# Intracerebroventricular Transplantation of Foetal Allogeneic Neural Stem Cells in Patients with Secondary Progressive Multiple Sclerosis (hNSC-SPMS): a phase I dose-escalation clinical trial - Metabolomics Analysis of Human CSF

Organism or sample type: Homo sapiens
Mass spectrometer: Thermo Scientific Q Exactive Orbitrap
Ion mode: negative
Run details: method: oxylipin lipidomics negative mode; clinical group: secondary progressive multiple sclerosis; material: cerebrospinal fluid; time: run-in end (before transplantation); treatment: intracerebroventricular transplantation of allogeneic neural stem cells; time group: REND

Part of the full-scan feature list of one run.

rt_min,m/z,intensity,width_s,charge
4.47,102.7794,3.5e4,3,-
4.48,180.9723,1.1e5,5,-
4.48,283.9944,8.2e4,2,-
4.48,474.0937,6.7e4,3,-
4.48,282.9852,5.9e4,2,-
4.48,565.0184,5.8e4,1,-
4.48,199.1334,5.7e4,23,-
4.48,511.0803,5.3e4,2,-
4.48,389.8758,1.9e5,2,-
4.48,433.0131,1.4e5,4,-
4.48,457.0513,9.9e4,3,-
4.48,501.0515,9.5e4,4,-
4.48,244.9972,7.9e4,3,-
4.48,128.9584,4.8e4,3,-
4.49,388.2840,1.2e5,1,-
4.49,485.2782,1.2e5,2,-
4.49,569.0675,8.6e4,2,-
4.49,529.3057,7.6e4,2,-
4.49,441.2523,2.2e5,2,1
4.49,421.2273,2.0e5,3,-
4.49,523.0618,1.8e5,2,1
4.49,505.0516,6.2e4,2,-
4.49,125.0344,4.3e4,9,-
4.49,360.9727,3.2e4,3,-
4.49,167.0817,2.6e4,19,-
4.49,127.0366,2.6e4,19,-
4.49,270.2156,2.1e4,19,-
4.50,451.0230,7.7e4,2,-
4.50,313.2386,6.4e4,3,-
4.50,729.4797,5.1e4,2,-
4.50,237.0440,2.6e4,3,-
4.50,134.0461,2.1e4,18,-
4.51,447.0644,2.9e5,5,1
4.51,657.1583,5.4e4,19,1
4.51,594.1231,3.3e4,18,-
4.51,108.0442,3.0e4,19,-
4.51,291.1603,2.5e4,2,-
4.51,494.0706,2.5e4,3,-
4.51,132.0556,2.4e4,19,-
4.51,127.0389,2.3e4,18,-
4.51,241.1193,2.1e4,14,-
4.51,409.0219,1.5e5,2,1
4.51,463.0775,5.6e4,3,-
4.51,423.0442,5.1e4,2,-
4.51,479.0185,4.0e4,3,-
4.51,114.9328,3.8e4,14,-
4.51,145.0859,3.4e4,16,-
4.51,411.0934,2.9e4,3,-
4.51,333.1375,2.8e4,2,-
4.51,169.0973,2.8e4,18,-
4.51,379.2685,2.8e4,18,-
4.51,153.1024,2.6e4,18,-
4.51,243.1601,2.5e4,18,-
4.51,197.0926,2.3e4,19,-
4.51,286.0651,2.2e4,5,-
4.51,311.7424,2.2e4,2,-
4.51,370.1306,2.1e4,2,-
4.52,121.0395,4.3e4,19,-
4.52,730.1796,3.7e4,19,-
4.52,125.0708,3.2e4,18,-
4.52,148.0506,2.2e4,18,-
4.52,105.0445,2.2e4,18,-
4.52,465.1108,4.1e4,11,-
4.52,313.0431,3.5e4,8,-
4.52,148.8201,2.9e4,2,-
4.52,124.0392,2.4e4,18,-
4.53,126.0548,6.4e4,20,-
4.53,143.0703,4.7e4,20,-
4.53,291.2003,4.3e4,6,-
4.53,372.0658,4.3e4,14,-
4.53,323.1902,3.4e4,4,-
4.53,289.9370,3.4e4,18,-
4.53,192.9282,2.4e4,18,-
4.53,160.9727,2.4e4,7,-
4.53,345.1324,5.2e4,2,-
4.53,327.0942,3.9e4,2,-
4.53,249.9781,3.2e4,18,-
4.55,789.4227,3.0e4,3,-
4.55,341.2698,6.2e4,3,-
4.55,525.0405,4.4e4,3,1
4.55,215.0922,2.4e4,16,-
4.55,127.0865,2.4e4,18,-
4.55,215.1285,2.4e4,18,-
4.55,183.1132,2.1e4,17,-
4.55,385.2601,2.1e4,2,-
4.56,160.8918,3.8e4,19,-
4.56,612.3309,3.8e4,2,1
4.56,485.0205,3.3e4,2,-
4.57,178.0978,3.7e4,19,-
4.57,216.1238,3.3e4,19,-
4.57,405.0350,2.8e4,4,-
4.57,487.0172,2.1e4,2,-
4.57,407.2572,1.7e5,2,1
4.57,157.0973,3.2e4,19,-
4.57,179.0556,3.0e4,3,-
4.58,409.2730,1.0e5,2,1
4.58,297.2436,1.0e5,14,1
4.58,226.0066,4.6e4,4,-
4.58,164.0821,3.5e4,19,-
4.58,159.9780,3.0e4,19,-
